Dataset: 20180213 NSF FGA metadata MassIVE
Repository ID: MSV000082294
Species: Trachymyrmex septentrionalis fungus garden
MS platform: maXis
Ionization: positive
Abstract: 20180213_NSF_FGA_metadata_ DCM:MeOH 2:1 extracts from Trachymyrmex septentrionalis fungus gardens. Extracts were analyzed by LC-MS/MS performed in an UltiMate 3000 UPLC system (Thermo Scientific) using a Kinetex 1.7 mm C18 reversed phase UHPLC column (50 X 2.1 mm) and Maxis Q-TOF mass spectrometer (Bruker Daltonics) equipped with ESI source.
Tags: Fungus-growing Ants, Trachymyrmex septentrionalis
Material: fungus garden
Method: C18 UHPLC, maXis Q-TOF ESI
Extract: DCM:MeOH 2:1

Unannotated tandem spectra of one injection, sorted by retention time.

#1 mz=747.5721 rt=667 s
m/z (Th):
505.308 505.333 521.302 523.327 524.330 633.427 635.447 636.458 745.549 747.570
Abund:
2.4 2.0 2.4 7.7 3.8 2.4 18.8 6.7 11.7 100.0

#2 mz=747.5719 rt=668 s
m/z (Th):
232.980 521.307 633.441 634.439 635.449 636.452 637.472 743.590 745.566 747.571
Abund:
2.9 7.6 6.2 3.4 11.6 4.2 2.9 3.3 23.3 100.0

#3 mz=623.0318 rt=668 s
m/z (Th):
254.926 269.940 331.954 393.975 475.996 477.991 478.981 540.008 558.023 623.028
Abund:
12.4 10.3 18.0 16.3 29.9 27.4 11.4 100.0 26.3 68.9

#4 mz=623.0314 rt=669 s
m/z (Th):
331.954 393.976 413.976 415.981 476.013 477.981 540.000 541.023 558.019 623.028
Abund:
29.1 17.0 16.8 13.5 14.7 25.7 96.1 15.2 23.4 100.0

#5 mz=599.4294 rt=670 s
m/z (Th):
133.977 226.956 251.163 328.681 362.338 458.280 515.977 596.607 597.594 599.431
Abund:
11.9 11.5 10.1 9.5 9.4 12.4 9.2 10.0 14.7 100.0

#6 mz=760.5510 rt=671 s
m/z (Th):
164.010 184.073 575.427 599.510 621.476 622.498 756.580 757.054 758.582 760.558
Abund:
21.9 100.0 10.6 20.9 26.2 16.4 10.5 10.3 21.6 54.5

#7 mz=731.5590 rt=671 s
m/z (Th):
145.099 155.057 311.197 335.223 349.188 449.297 473.344 591.534 728.985 729.554
Abund:
31.3 35.0 33.2 100.0 38.7 41.5 35.0 32.3 39.2 57.6

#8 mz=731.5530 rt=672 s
m/z (Th):
257.080 401.338 413.714 468.090 686.442 706.475 706.830 727.988 729.534 731.552
Abund:
12.5 12.3 11.5 12.5 13.0 20.2 11.5 13.4 22.5 100.0

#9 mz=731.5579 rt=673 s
m/z (Th):
168.994 175.122 411.236 431.342 706.825 728.467 729.379 729.533 729.586 731.558
Abund:
13.5 10.9 10.4 11.2 14.2 10.9 15.1 11.0 13.3 100.0

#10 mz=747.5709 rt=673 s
m/z (Th):
409.169 521.307 633.435 634.439 635.449 635.493 636.447 725.836 745.561 747.573
Abund:
5.2 7.6 31.8 19.7 10.7 6.0 7.6 4.6 82.1 100.0

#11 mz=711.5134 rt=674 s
m/z (Th):
99.987 365.396 385.181 560.377 643.529 644.527 645.532 645.576 665.993 691.590
Abund:
7.8 9.0 6.0 6.1 100.0 45.7 14.0 6.8 6.4 5.9

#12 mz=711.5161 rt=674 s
m/z (Th):
161.132 317.208 334.988 401.002 438.885 643.532 643.603 644.542 645.545 708.170
Abund:
6.3 7.9 7.6 6.9 7.1 100.0 7.8 29.2 22.8 7.9

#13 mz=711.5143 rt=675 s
m/z (Th):
120.964 361.255 401.262 608.368 625.014 643.528 644.530 645.530 708.166 709.175
Abund:
7.6 9.3 7.2 7.2 6.6 100.0 31.9 14.1 12.7 18.4

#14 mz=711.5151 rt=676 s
m/z (Th):
99.080 213.114 333.210 397.356 489.380 543.401 643.526 645.560 653.424 709.167
Abund:
13.7 19.5 16.5 14.9 13.9 14.9 100.0 12.7 14.6 36.2

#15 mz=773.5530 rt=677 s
m/z (Th):
337.234 486.992 639.352 644.482 708.169 712.533 729.152 770.429 771.580 773.564
Abund:
15.9 18.1 12.6 13.1 12.9 14.7 14.1 13.1 19.0 100.0

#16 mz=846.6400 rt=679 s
m/z (Th):
280.092 281.095 417.362 429.087 613.924 702.026 734.551 781.543 844.266 846.643
Abund:
13.8 14.2 13.6 11.4 11.3 14.1 11.7 12.4 11.7 100.0

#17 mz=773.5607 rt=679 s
m/z (Th):
226.952 355.061 356.048 434.242 467.105 496.026 512.376 567.194 771.517 773.566
Abund:
13.6 12.9 13.3 12.9 15.6 14.2 15.3 16.2 14.6 100.0

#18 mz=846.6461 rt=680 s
m/z (Th):
299.064 390.187 418.182 492.350 521.324 721.491 780.559 785.575 844.055 846.650
Abund:
11.3 10.3 10.5 14.7 12.1 11.9 11.3 11.2 12.9 100.0

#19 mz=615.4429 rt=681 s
m/z (Th):
163.109 167.991 215.127 221.150 330.249 401.001 447.069 473.933 487.323 613.527
Abund:
49.6 51.1 51.1 58.9 100.0 74.5 53.2 74.5 70.9 58.1

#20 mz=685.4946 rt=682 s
m/z (Th):
214.099 355.075 362.929 585.477 617.502 618.504 619.347 619.517 661.776 683.462
Abund:
13.2 10.1 9.1 9.5 100.0 34.2 10.6 10.1 8.4 10.3

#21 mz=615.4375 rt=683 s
m/z (Th):
145.090 215.144 330.254 355.074 481.985 526.969 555.319 613.354 613.490 613.585
Abund:
72.3 56.2 71.5 50.4 53.3 46.0 63.5 56.2 64.3 100.0

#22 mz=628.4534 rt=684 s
m/z (Th):
180.982 251.117 285.000 487.336 518.379 615.511 625.314 626.298 626.411 628.452
Abund:
7.9 13.3 9.8 16.1 9.2 10.3 8.3 12.8 9.0 100.0

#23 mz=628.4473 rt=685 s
m/z (Th):
117.088 174.006 175.139 285.020 313.216 464.427 487.821 609.423 626.417 628.450
Abund:
14.7 15.8 16.5 13.6 12.0 9.3 9.5 17.2 10.4 100.0

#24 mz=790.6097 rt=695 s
m/z (Th):
120.985 184.076 420.274 427.390 576.524 623.995 722.625 723.630 724.636 787.612
Abund:
7.9 9.0 23.2 8.5 9.2 8.5 100.0 55.5 15.1 8.8

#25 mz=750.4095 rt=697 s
m/z (Th):
398.293 575.532 591.050 694.344 709.386 710.388 711.384 711.509 712.383 746.979
Abund:
6.2 5.5 6.5 5.7 100.0 58.7 55.5 5.6 22.3 8.1

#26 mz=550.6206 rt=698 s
m/z (Th):
105.067 115.970 121.102 171.997 195.062 227.047 228.094 282.282 339.187 550.628
Abund:
14.7 19.7 14.5 13.7 16.7 16.9 16.5 16.0 19.1 100.0

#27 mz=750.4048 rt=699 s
m/z (Th):
146.003 693.354 694.333 709.377 710.381 711.377 711.903 712.378 713.387 713.483
Abund:
2.1 1.8 2.4 100.0 50.2 51.4 2.0 17.2 2.6 1.9

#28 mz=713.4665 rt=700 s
m/z (Th):
237.221 266.124 327.322 333.202 495.353 573.479 644.531 644.990 711.159 713.468
Abund:
10.3 11.7 8.8 11.2 9.5 8.8 10.9 8.6 12.3 100.0

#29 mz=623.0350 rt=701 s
m/z (Th):
125.995 393.970 397.404 413.968 433.993 476.011 477.982 540.009 558.028 623.029
Abund:
13.7 19.9 11.7 17.0 12.9 11.9 39.2 82.5 39.4 100.0

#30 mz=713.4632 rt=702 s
m/z (Th):
150.066 205.047 300.150 384.331 434.313 461.229 498.028 529.391 710.178 713.468
Abund:
8.4 6.7 9.4 6.5 9.9 6.2 6.3 10.2 6.8 100.0

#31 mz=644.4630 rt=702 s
m/z (Th):
239.054 268.087 315.235 337.163 382.223 387.021 388.271 547.342 641.412 644.464
Abund:
11.3 10.2 13.9 11.4 13.8 14.6 11.1 10.5 14.3 100.0

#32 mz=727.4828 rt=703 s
m/z (Th):
120.967 164.008 226.134 583.467 635.299 685.419 724.836 725.170 725.819 727.476
Abund:
15.5 30.5 19.8 17.2 14.5 32.9 36.2 33.7 28.2 100.0

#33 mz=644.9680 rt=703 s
m/z (Th):
121.018 371.236 511.147 529.582 603.396 627.455 628.605 643.336 643.434 644.964
Abund:
9.5 7.9 7.9 11.7 11.4 9.8 7.6 8.6 14.1 100.0

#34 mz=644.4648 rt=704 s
m/z (Th):
133.088 297.292 308.089 358.307 363.399 523.483 536.960 557.531 599.756 644.467
Abund:
9.9 11.3 6.9 8.5 13.1 6.4 6.6 8.1 10.8 100.0

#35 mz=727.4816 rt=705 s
m/z (Th):
186.128 297.302 580.359 685.440 686.443 702.088 725.164 725.466 725.518 727.482
Abund:
12.0 12.0 17.8 18.8 26.2 17.8 24.3 12.1 27.2 100.0

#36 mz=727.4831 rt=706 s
m/z (Th):
115.968 126.134 654.518 685.440 686.430 725.174 725.448 725.506 725.812 727.478
Abund:
8.6 9.3 10.2 18.5 7.8 22.2 18.1 13.3 9.5 100.0

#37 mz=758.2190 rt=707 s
m/z (Th):
184.072 225.044 239.094 281.048 299.066 326.959 341.016 359.027 415.037 429.087
Abund:
100.0 29.6 37.9 30.9 41.7 21.6 42.5 27.9 37.2 26.5

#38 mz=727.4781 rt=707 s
m/z (Th):
154.068 291.044 326.274 561.492 661.412 724.827 725.175 725.482 725.818 727.477
Abund:
5.3 6.1 6.3 9.4 5.3 11.2 13.3 35.5 6.3 100.0

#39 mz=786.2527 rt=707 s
m/z (Th):
168.986 184.075 185.078 722.656 783.168 783.550 783.601 784.126 784.166 784.485
Abund:
16.2 100.0 21.4 23.8 25.0 19.0 19.1 18.5 21.4 52.0

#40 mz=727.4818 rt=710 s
m/z (Th):
120.956 295.220 333.189 337.169 685.437 724.846 725.480 725.523 725.837 727.480
Abund:
4.0 4.3 5.1 4.3 8.7 6.2 8.7 9.2 9.5 100.0

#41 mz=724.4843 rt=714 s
m/z (Th):
312.311 620.986 657.464 675.370 685.446 705.512 705.612 721.331 722.627 724.477
Abund:
47.8 44.4 83.9 38.9 100.0 54.4 41.6 37.8 51.1 42.2

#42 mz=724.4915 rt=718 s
m/z (Th):
119.087 121.088 164.007 205.199 377.340 401.208 627.538 685.431 720.353 722.354
Abund:
75.1 57.0 65.0 45.7 53.7 51.4 65.5 100.0 45.2 50.9

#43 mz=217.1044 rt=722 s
m/z (Th):
121.076 158.065 161.094 217.103
Abund:
15.4 14.4 9.3 100.0

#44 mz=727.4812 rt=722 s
m/z (Th):
133.099 235.103 454.695 685.427 724.511 724.850 725.188 725.507 725.850 727.483
Abund:
1.1 1.2 1.1 1.8 2.0 1.1 0.9 2.4 2.0 100.0

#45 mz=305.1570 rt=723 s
m/z (Th):
126.975 157.070 259.088 286.120 303.156 305.157
Abund:
17.8 11.3 8.4 12.5 11.1 100.0

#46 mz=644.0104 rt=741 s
m/z (Th):
103.070 273.176 283.144 325.671 380.355 465.222 526.094 599.797 604.728 644.010
Abund:
15.7 15.7 18.3 17.6 20.2 16.5 20.0 21.9 18.3 100.0

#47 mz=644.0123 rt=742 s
m/z (Th):
135.966 171.103 218.937 251.045 343.157 348.998 388.754 492.952 571.194 644.014
Abund:
13.2 12.1 13.5 15.5 13.5 11.5 12.1 11.5 14.5 100.0

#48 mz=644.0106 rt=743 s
m/z (Th):
115.965 146.090 162.047 194.195 255.073 332.846 453.958 497.055 605.839 644.006
Abund:
35.3 15.6 16.8 19.0 16.1 18.7 15.1 17.8 17.0 100.0

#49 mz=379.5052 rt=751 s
m/z (Th):
115.961 133.969 167.946 170.924 204.890 260.834 298.980 308.809 308.975 318.979
Abund:
100.0 17.1 16.2 17.6 23.7 21.8 17.1 17.3 18.4 24.5

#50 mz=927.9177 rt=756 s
m/z (Th):
246.864 247.864 260.887 264.876 277.903 282.885 305.898 705.984 721.953 780.533
Abund:
100.0 35.6 26.6 43.7 16.3 57.6 15.3 26.1 32.2 15.7

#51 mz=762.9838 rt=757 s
m/z (Th):
540.010 602.025 676.965 677.967 678.976 695.976 721.956 722.955 739.957 740.970
Abund:
26.2 51.0 14.6 100.0 28.4 48.6 54.8 22.0 31.7 13.1

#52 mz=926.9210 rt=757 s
m/z (Th):
244.866 246.865 259.893 295.911 323.909 706.158 721.941 721.973 739.968 813.676
Abund:
29.0 100.0 19.5 20.9 20.9 18.3 21.6 33.2 45.0 21.6

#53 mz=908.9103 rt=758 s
m/z (Th):
202.875 246.861 264.876 280.884 676.250 677.965 679.971 721.957 732.065 739.958
Abund:
26.4 100.0 27.6 21.3 20.7 45.0 24.1 80.6 23.9 35.0

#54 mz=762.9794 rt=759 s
m/z (Th):
540.009 602.025 675.966 677.963 678.964 693.950 695.970 721.953 739.961 739.983
Abund:
28.1 30.0 14.8 100.0 24.7 14.8 69.1 73.9 22.9 29.1

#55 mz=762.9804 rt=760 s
m/z (Th):
477.987 540.015 602.028 677.962 678.970 695.976 696.983 721.966 722.961 739.974
Abund:
21.5 42.0 91.1 100.0 34.3 81.9 23.1 51.8 27.1 30.8

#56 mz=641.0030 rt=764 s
m/z (Th):
160.967 306.796 312.915 455.983 573.585 574.803 584.820 602.021 603.021 640.998
Abund:
12.6 14.7 13.3 16.4 12.8 16.7 12.8 100.0 29.5 19.7

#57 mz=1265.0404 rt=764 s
m/z (Th):
318.057 394.812 622.023 644.009 645.013 646.027 711.890 724.031 880.294 1113.404
Abund:
8.4 9.1 10.3 100.0 13.7 17.0 10.5 9.9 12.7 8.8

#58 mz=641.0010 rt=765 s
m/z (Th):
133.103 368.101 386.742 460.655 518.003 537.797 540.004 602.017 603.031 622.031
Abund:
20.8 27.6 25.7 20.8 20.0 21.6 31.3 100.0 61.6 33.0

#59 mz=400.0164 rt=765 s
m/z (Th):
113.965 115.960 116.963 117.958 133.970 229.921 331.956 373.963 393.974 397.963
Abund:
11.0 100.0 11.1 11.1 27.7 13.3 12.5 13.2 11.4 13.4

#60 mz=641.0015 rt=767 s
m/z (Th):
165.956 367.691 502.417 503.612 514.997 582.010 602.017 603.024 604.022 640.994
Abund:
16.4 15.0 19.3 21.4 16.8 22.6 100.0 16.4 20.1 51.3

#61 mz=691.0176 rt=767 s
m/z (Th):
415.972 520.007 540.008 541.002 582.017 602.025 641.468 648.991 649.497 675.945
Abund:
13.2 12.5 82.7 16.7 23.5 100.0 12.6 27.5 12.6 12.9

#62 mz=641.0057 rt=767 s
m/z (Th):
256.908 446.959 470.733 497.890 540.015 542.993 602.027 603.038 622.034 640.998
Abund:
17.8 13.9 17.0 14.3 13.7 13.7 100.0 17.0 35.9 51.7

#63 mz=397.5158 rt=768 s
m/z (Th):
113.966 115.961 133.969 154.964 277.967 298.976 316.980 318.976 346.999 373.963
Abund:
19.6 100.0 31.2 16.9 27.6 16.9 17.9 18.8 19.2 24.4

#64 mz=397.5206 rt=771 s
m/z (Th):
113.966 115.960 133.969 175.982 277.964 307.980 336.992 348.984 393.975 395.964
Abund:
15.2 100.0 65.2 12.3 18.6 19.9 14.9 16.6 22.1 15.0

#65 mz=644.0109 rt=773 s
m/z (Th):
319.921 331.949 393.978 422.829 431.990 434.964 602.019 618.038 639.979 644.007
Abund:
10.3 10.0 10.3 10.7 10.0 10.3 50.5 10.9 14.2 100.0

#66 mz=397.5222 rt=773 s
m/z (Th):
115.959 133.967 235.929 277.971 287.944 292.937 298.974 308.971 318.976 375.960
Abund:
100.0 37.2 17.5 15.5 12.6 13.7 41.7 19.7 14.0 12.7

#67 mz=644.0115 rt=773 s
m/z (Th):
254.947 334.847 393.972 518.009 582.012 602.024 603.030 619.959 639.999 644.017
Abund:
8.6 10.3 17.3 10.9 7.7 45.5 11.3 13.8 9.4 100.0

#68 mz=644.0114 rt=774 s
m/z (Th):
237.908 296.862 455.989 477.991 562.006 582.012 602.023 603.025 622.083 644.013
Abund:
11.0 8.9 17.1 8.5 8.5 10.9 74.3 10.3 9.6 100.0

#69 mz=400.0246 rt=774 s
m/z (Th):
113.965 115.959 131.976 133.974 245.932 256.963 269.936 271.933 286.978 393.972
Abund:
11.9 100.0 14.1 25.5 11.1 9.6 13.3 10.6 9.1 10.0

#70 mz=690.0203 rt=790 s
m/z (Th):
332.938 477.988 519.990 540.005 541.001 562.009 582.008 602.024 649.992 657.983
Abund:
22.4 28.1 23.5 81.3 15.6 30.7 24.5 100.0 42.7 17.4

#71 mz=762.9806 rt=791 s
m/z (Th):
602.019 611.935 618.958 622.039 677.964 678.970 695.964 721.955 722.953 739.971
Abund:
38.2 10.8 10.6 13.3 100.0 26.5 17.4 42.4 12.8 16.3

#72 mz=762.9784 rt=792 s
m/z (Th):
477.989 540.002 602.013 622.021 677.957 695.961 696.952 721.946 739.941 739.977
Abund:
17.3 24.4 50.8 20.0 100.0 45.5 23.6 52.2 30.2 19.1

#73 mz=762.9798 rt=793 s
m/z (Th):
501.999 540.011 602.020 603.025 622.060 677.965 678.965 695.966 721.962 739.965
Abund:
10.0 25.1 39.5 9.5 8.4 100.0 14.5 16.2 29.1 26.7

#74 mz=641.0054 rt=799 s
m/z (Th):
210.909 308.994 324.766 331.969 479.735 519.989 529.949 602.030 603.035 641.015
Abund:
14.5 17.0 20.0 18.0 13.5 14.3 17.0 100.0 28.9 31.7

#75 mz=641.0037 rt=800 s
m/z (Th):
288.992 395.969 467.165 469.178 491.790 538.014 602.029 602.097 603.039 640.997
Abund:
14.2 14.1 19.2 11.8 12.7 14.1 100.0 14.1 23.3 20.4

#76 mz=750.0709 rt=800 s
m/z (Th):
282.885 379.788 677.968 688.959 689.938 695.910 705.986 706.968 711.929 729.931
Abund:
17.9 16.9 14.8 15.9 21.1 15.9 100.0 21.3 18.5 19.9

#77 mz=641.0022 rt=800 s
m/z (Th):
328.996 484.841 506.904 519.001 520.965 526.935 541.006 602.019 638.018 640.995
Abund:
9.8 7.6 8.1 8.3 8.9 7.5 8.9 100.0 9.4 10.1

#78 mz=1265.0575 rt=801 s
m/z (Th):
301.138 336.909 535.736 603.089 644.005 644.091 645.030 646.038 827.756 1001.782
Abund:
13.9 14.4 8.9 9.2 100.0 8.9 34.6 19.1 9.6 9.3

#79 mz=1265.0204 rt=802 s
m/z (Th):
532.730 554.703 622.034 644.010 645.018 646.020 841.761 888.423 1104.726 1182.293
Abund:
12.8 16.9 15.0 100.0 32.4 10.5 14.6 8.3 11.1 9.3

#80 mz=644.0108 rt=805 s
m/z (Th):
188.909 249.963 455.972 481.894 519.893 602.029 602.523 603.024 640.014 644.004
Abund:
12.7 19.8 18.0 13.1 16.3 67.7 11.8 18.0 13.1 100.0

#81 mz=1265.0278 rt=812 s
m/z (Th):
579.107 615.800 644.014 645.017 681.002 705.963 823.207 968.046 971.906 1096.271
Abund:
6.5 9.3 100.0 11.0 10.5 5.6 5.7 6.8 7.9 5.6

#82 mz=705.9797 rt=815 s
m/z (Th):
419.874 529.774 538.033 602.034 622.051 644.017 645.008 657.922 685.983 705.975
Abund:
14.4 10.4 10.9 55.0 16.8 46.5 20.6 10.2 14.4 100.0

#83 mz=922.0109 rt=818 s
m/z (Th):
395.911 435.481 565.742 568.650 613.748 644.009 672.627 683.711 690.624 922.006
Abund:
20.2 14.5 11.0 10.2 12.6 9.4 14.9 10.3 12.8 100.0

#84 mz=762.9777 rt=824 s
m/z (Th):
538.011 539.998 602.030 622.038 677.963 695.979 696.986 721.957 722.960 739.967
Abund:
20.3 27.6 25.9 47.5 89.8 26.6 20.5 100.0 25.4 58.6

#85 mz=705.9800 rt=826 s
m/z (Th):
162.051 582.030 602.024 626.697 640.985 644.020 645.012 685.977 703.978 705.982
Abund:
16.3 30.6 48.4 14.9 27.3 100.0 29.0 23.7 15.1 88.8

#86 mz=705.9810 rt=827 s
m/z (Th):
220.929 349.866 491.939 513.931 602.021 617.950 644.008 645.028 685.979 705.972
Abund:
14.2 11.6 9.5 13.1 100.0 11.8 71.3 10.0 35.7 58.9

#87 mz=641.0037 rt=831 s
m/z (Th):
207.951 262.947 289.915 494.772 518.021 518.769 601.910 602.024 602.157 603.032
Abund:
8.2 7.6 13.8 7.9 16.4 8.8 10.8 100.0 9.3 20.6

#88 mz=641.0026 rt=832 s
m/z (Th):
333.949 410.876 420.728 581.863 582.033 602.025 602.102 603.028 631.010 637.964
Abund:
9.4 9.2 8.3 12.6 17.8 100.0 13.4 22.1 10.8 10.0

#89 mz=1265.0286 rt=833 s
m/z (Th):
426.708 428.870 532.793 565.834 643.920 644.011 645.013 677.004 1057.469 1135.706
Abund:
8.3 8.5 5.9 5.9 7.9 100.0 40.5 10.4 5.4 5.4

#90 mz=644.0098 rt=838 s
m/z (Th):
289.910 370.858 414.851 518.000 582.025 602.014 603.043 619.962 639.972 644.006
Abund:
17.7 19.7 19.3 39.0 19.1 99.4 20.1 25.2 24.6 100.0

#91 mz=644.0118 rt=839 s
m/z (Th):
393.972 413.970 475.995 511.948 540.013 562.018 582.032 602.021 617.964 644.014
Abund:
16.4 13.1 14.1 11.0 13.9 17.7 13.7 79.6 15.7 100.0
